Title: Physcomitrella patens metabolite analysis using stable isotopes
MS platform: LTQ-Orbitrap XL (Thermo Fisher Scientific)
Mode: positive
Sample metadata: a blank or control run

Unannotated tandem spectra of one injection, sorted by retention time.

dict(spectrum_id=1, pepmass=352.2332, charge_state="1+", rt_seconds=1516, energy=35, peakList=[(111.100, 176), (112.934, 103), (115.026, 115), (119.047, 41), (121.032, 48), (122.948, 68), (124.914, 69), (131.032, 135), (135.168, 152), (171.092, 49), (179.138, 52), (206.104, 47), (217.895, 61), (244.907, 36), (276.992, 54), (279.219, 70), (288.067, 297), (288.844, 1000), (292.342, 40), (293.172, 166), (294.106, 43), (304.793, 51), (306.013, 58), (307.248, 252), (309.906, 74), (311.180, 476), (316.306, 76), (317.227, 111), (329.329, 49), (330.036, 45), (332.320, 57), (334.092, 804), (335.050, 70), (336.792, 59), (340.674, 104), (343.693, 163)])

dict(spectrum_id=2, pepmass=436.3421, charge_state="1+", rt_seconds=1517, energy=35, peakList=[(310.819, 23), (355.184, 110), (373.069, 72), (390.375, 148), (391.086, 1000), (395.085, 32), (418.037, 54)])

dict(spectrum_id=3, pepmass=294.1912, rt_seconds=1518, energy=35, peakList=[(98.989, 47), (101.090, 42), (123.068, 53), (173.196, 34), (220.126, 29), (231.111, 125), (236.139, 36), (249.236, 1000), (253.096, 111), (270.744, 23), (276.135, 255), (277.024, 127)])

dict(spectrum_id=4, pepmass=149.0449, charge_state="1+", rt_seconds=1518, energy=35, peakList=[(93.098, 22), (107.024, 31), (121.026, 55), (133.058, 1000)])

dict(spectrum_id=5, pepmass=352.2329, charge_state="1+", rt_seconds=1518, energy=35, peakList=[(101.005, 89), (110.941, 49), (113.135, 147), (115.013, 51), (119.040, 59), (123.126, 124), (153.193, 42), (154.973, 41), (169.142, 68), (179.213, 62), (184.117, 81), (213.933, 106), (217.073, 40), (230.979, 51), (241.108, 54), (244.879, 56), (255.131, 96), (260.867, 56), (275.240, 146), (278.025, 55), (279.218, 77), (287.953, 213), (288.908, 1000), (293.025, 57), (293.990, 47), (295.214, 61), (306.022, 147), (307.086, 462), (307.729, 63), (311.005, 365), (316.808, 68), (318.185, 47), (328.707, 121), (334.288, 661), (335.129, 103), (336.968, 115)])

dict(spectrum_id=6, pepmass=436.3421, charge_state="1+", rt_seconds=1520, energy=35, peakList=[(355.229, 74), (373.147, 30), (389.884, 36), (391.022, 1000), (399.959, 48), (417.974, 31), (419.099, 30)])

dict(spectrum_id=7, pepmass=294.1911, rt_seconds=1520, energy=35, peakList=[(101.059, 52), (123.163, 35), (173.124, 27), (182.139, 22), (217.152, 28), (221.193, 22), (231.284, 67), (235.209, 23), (249.174, 1000), (253.275, 42), (253.983, 21), (258.268, 25), (271.266, 30), (276.117, 232), (277.080, 82)])

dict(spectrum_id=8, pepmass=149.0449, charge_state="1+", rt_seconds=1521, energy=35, peakList=[(107.100, 37), (121.064, 49), (131.149, 32), (133.008, 1000)])

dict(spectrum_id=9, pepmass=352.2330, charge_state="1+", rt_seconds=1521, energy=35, peakList=[(110.982, 177), (113.059, 105), (115.117, 234), (123.141, 535), (124.937, 210), (131.076, 313), (141.162, 426), (152.164, 51), (165.005, 108), (171.810, 73), (179.114, 175), (181.120, 176), (193.249, 149), (195.224, 121), (214.935, 91), (226.215, 89), (230.934, 119), (239.236, 52), (250.165, 51), (255.169, 147), (270.888, 156), (278.207, 160), (289.179, 1000), (294.042, 71), (296.360, 56), (306.202, 158), (307.121, 316), (311.301, 599), (312.136, 108), (317.395, 114), (324.881, 154), (328.669, 145), (334.110, 958), (335.306, 199), (336.219, 118), (337.056, 50)])

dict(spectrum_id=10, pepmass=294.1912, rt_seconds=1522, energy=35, peakList=[(101.128, 68), (123.147, 31), (173.169, 33), (180.959, 46), (230.870, 142), (249.144, 1000), (251.131, 28), (252.990, 69), (253.918, 44), (276.084, 281), (277.146, 21), (280.337, 30)])

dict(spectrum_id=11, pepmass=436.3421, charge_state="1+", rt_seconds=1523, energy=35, peakList=[(148.906, 31), (279.135, 23), (355.110, 89), (373.093, 37), (390.372, 159), (391.001, 1000), (418.064, 51)])

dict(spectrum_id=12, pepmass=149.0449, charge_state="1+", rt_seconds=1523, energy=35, peakList=[(121.122, 61), (133.026, 1000)])

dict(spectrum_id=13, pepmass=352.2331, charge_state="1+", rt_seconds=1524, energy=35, peakList=[(115.142, 130), (121.012, 43), (123.165, 182), (131.143, 173), (139.047, 162), (154.927, 45), (167.160, 42), (173.063, 55), (181.133, 45), (190.990, 31), (199.218, 79), (216.842, 51), (221.170, 54), (247.251, 64), (252.209, 39), (254.768, 31), (258.176, 52), (260.933, 59), (265.158, 50), (271.137, 91), (275.063, 29), (288.191, 250), (288.953, 1000), (293.308, 31), (307.027, 317), (307.974, 93), (311.080, 403), (316.242, 40), (317.005, 29), (323.917, 66), (329.714, 38), (333.760, 321), (334.368, 502), (335.244, 96), (337.011, 119), (342.745, 104)])

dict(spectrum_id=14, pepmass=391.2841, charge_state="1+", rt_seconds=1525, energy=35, peakList=[(149.049, 1000), (150.090, 47), (167.084, 253), (278.959, 332), (280.074, 39), (309.263, 33), (327.104, 104), (345.001, 43), (345.959, 31), (347.031, 37), (348.998, 22), (350.015, 36), (371.973, 29), (373.133, 26), (374.165, 40)])

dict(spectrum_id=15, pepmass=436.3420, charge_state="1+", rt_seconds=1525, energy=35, peakList=[(355.179, 98), (373.247, 68), (384.917, 22), (391.165, 1000), (414.082, 34), (417.660, 52), (418.361, 41)])

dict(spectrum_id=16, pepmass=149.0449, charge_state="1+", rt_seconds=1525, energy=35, peakList=[(107.176, 39), (121.173, 54), (131.081, 22), (132.990, 1000)])

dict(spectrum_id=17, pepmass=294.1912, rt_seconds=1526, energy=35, peakList=[(101.069, 41), (121.144, 32), (123.143, 41), (229.925, 35), (231.009, 158), (249.198, 1000), (252.869, 88), (258.180, 23), (275.994, 153), (276.912, 110)])

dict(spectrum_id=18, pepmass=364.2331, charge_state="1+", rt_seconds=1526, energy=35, peakList=[(109.050, 56), (115.003, 210), (141.181, 210), (143.037, 80), (151.169, 172), (172.989, 166), (186.864, 57), (195.114, 82), (210.946, 283), (219.138, 67), (223.105, 98), (227.157, 185), (233.283, 313), (241.026, 306), (245.289, 99), (251.202, 556), (252.312, 156), (258.944, 73), (283.083, 463), (299.798, 64), (301.006, 748), (303.924, 68), (317.715, 96), (318.873, 1000), (320.140, 110), (322.980, 349), (323.884, 120), (328.099, 228), (328.777, 184), (331.669, 166), (333.931, 95), (346.046, 989), (347.021, 215), (348.981, 109), (349.819, 78), (355.210, 65)])

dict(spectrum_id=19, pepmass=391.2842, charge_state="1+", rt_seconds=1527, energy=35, peakList=[(149.110, 1000), (150.181, 38), (167.017, 220), (279.019, 283), (280.011, 33), (297.984, 28), (309.131, 50), (311.054, 21), (327.060, 82), (328.175, 36), (329.001, 22), (344.889, 67), (346.177, 30), (347.103, 38), (349.414, 34), (372.096, 43), (372.993, 34), (374.235, 21)])

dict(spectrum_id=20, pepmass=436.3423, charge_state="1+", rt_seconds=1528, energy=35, peakList=[(355.185, 84), (372.303, 25), (373.027, 73), (390.088, 93), (391.068, 1000), (418.009, 55)])

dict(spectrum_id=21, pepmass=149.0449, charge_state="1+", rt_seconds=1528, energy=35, peakList=[(121.055, 41), (131.045, 24), (133.006, 1000)])

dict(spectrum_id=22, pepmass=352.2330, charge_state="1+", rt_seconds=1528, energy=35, peakList=[(101.038, 49), (109.065, 73), (111.127, 63), (113.062, 272), (115.105, 48), (123.023, 205), (125.038, 59), (131.142, 273), (138.885, 42), (157.101, 60), (177.102, 38), (199.033, 57), (214.816, 47), (222.187, 40), (253.159, 138), (255.141, 98), (270.849, 107), (274.157, 48), (275.275, 45), (287.803, 232), (288.895, 771), (293.981, 40), (306.044, 100), (307.096, 123), (308.050, 75), (310.672, 149), (311.272, 153), (316.147, 96), (317.106, 69), (329.051, 115), (329.740, 129), (334.116, 1000), (335.002, 106), (337.133, 320), (341.803, 46), (343.087, 111)])

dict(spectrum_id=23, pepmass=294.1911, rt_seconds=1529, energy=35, peakList=[(121.128, 22), (123.078, 35), (181.204, 28), (230.082, 37), (230.843, 78), (238.289, 42), (249.062, 1000), (253.081, 59), (276.155, 198), (277.197, 53), (284.985, 20)])

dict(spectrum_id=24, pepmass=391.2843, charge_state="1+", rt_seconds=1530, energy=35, peakList=[(149.134, 1000), (150.073, 34), (167.021, 225), (259.830, 105), (278.906, 332), (280.023, 28), (309.067, 25), (311.245, 22), (326.905, 85), (329.013, 21), (331.052, 27), (345.159, 42), (347.165, 56), (349.943, 53), (355.011, 21), (372.172, 36), (373.271, 43), (374.256, 23)])

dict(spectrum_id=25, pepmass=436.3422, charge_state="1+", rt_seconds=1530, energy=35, peakList=[(337.391, 23), (355.169, 72), (372.746, 51), (390.426, 206), (391.044, 1000), (394.949, 43), (418.415, 23)])

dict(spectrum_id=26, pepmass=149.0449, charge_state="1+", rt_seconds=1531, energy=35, peakList=[(107.079, 34), (121.108, 37), (131.067, 22), (133.018, 1000)])

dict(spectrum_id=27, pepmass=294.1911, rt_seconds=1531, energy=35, peakList=[(101.030, 32), (181.145, 24), (219.999, 30), (230.000, 27), (231.095, 97), (235.142, 26), (249.106, 1000), (253.049, 35), (276.184, 117), (276.927, 59)])

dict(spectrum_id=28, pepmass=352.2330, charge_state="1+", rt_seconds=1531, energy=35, peakList=[(109.087, 28), (113.125, 88), (114.071, 29), (114.909, 39), (121.148, 24), (123.117, 112), (137.127, 69), (140.053, 39), (157.170, 64), (183.201, 158), (193.188, 73), (213.055, 93), (217.087, 73), (220.904, 28), (222.078, 43), (229.162, 36), (252.209, 38), (253.263, 74), (254.217, 24), (254.833, 144), (278.166, 134), (282.266, 71), (288.162, 129), (288.930, 1000), (292.093, 49), (294.066, 78), (307.025, 163), (311.021, 525), (316.308, 44), (317.083, 151), (329.392, 86), (334.239, 994), (335.268, 172), (337.053, 104), (340.982, 40), (343.230, 72)])

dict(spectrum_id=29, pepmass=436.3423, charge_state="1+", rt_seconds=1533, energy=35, peakList=[(354.864, 63), (373.066, 94), (390.984, 1000), (394.905, 52), (417.976, 51)])

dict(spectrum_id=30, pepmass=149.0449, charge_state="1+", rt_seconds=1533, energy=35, peakList=[(121.088, 64), (131.075, 21), (133.007, 1000)])

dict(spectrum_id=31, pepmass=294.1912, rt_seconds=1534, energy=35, peakList=[(99.049, 24), (181.013, 26), (197.173, 20), (231.177, 43), (249.074, 1000), (251.215, 40), (253.025, 90), (276.079, 236), (277.038, 70)])

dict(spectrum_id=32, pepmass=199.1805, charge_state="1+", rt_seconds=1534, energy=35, peakList=[(100.140, 228), (117.100, 63), (139.137, 36), (156.989, 57), (158.106, 1000), (163.175, 36), (181.141, 193), (190.023, 31)])

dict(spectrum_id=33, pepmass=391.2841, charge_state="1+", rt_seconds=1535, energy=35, peakList=[(149.099, 1000), (150.122, 33), (167.000, 207), (259.948, 75), (260.734, 100), (278.265, 28), (278.989, 297), (309.158, 47), (326.991, 78), (328.376, 22), (344.345, 29), (345.153, 51), (347.016, 22), (349.965, 34), (350.884, 23), (372.061, 30), (373.161, 54)])

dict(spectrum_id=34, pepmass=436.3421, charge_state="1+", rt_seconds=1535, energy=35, peakList=[(355.052, 106), (372.961, 56), (390.370, 161), (391.051, 1000), (394.757, 48), (418.072, 53)])

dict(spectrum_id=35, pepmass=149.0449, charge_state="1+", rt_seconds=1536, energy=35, peakList=[(121.132, 62), (131.163, 25), (132.993, 1000)])

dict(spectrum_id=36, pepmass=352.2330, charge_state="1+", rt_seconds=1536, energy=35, peakList=[(111.038, 63), (113.068, 231), (115.005, 93), (122.951, 220), (125.137, 85), (131.160, 164), (137.175, 79), (139.154, 75), (193.201, 52), (221.137, 46), (226.227, 50), (230.225, 119), (233.233, 56), (254.962, 61), (257.839, 103), (260.898, 56), (265.186, 43), (271.075, 166), (277.198, 48), (278.203, 88), (279.175, 117), (287.133, 92), (288.133, 213), (289.039, 1000), (294.202, 216), (305.905, 185), (306.961, 388), (308.293, 120), (311.000, 528), (314.736, 47), (316.777, 130), (332.020, 81), (334.245, 581), (335.243, 83), (336.962, 43), (343.878, 70)])

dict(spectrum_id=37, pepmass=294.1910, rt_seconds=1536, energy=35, peakList=[(173.024, 29), (181.125, 24), (213.973, 30), (230.761, 67), (249.184, 1000), (252.978, 51), (266.248, 24), (276.288, 54), (277.258, 33)])

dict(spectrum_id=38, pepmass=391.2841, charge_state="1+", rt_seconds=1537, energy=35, peakList=[(149.095, 1000), (150.089, 38), (167.078, 245), (259.045, 21), (278.914, 370), (280.185, 32), (297.959, 20), (309.089, 29), (327.159, 76), (328.324, 22), (328.980, 25), (345.163, 53), (346.260, 32), (347.169, 42), (349.149, 23), (350.181, 27), (355.079, 31), (371.308, 23), (372.147, 42), (373.137, 83), (374.235, 33)])

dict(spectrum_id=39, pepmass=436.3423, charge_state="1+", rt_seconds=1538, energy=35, peakList=[(355.243, 145), (372.790, 85), (390.447, 154), (391.184, 1000), (418.137, 125), (421.050, 22)])

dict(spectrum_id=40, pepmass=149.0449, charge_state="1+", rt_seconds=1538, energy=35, peakList=[(107.143, 29), (133.055, 1000)])
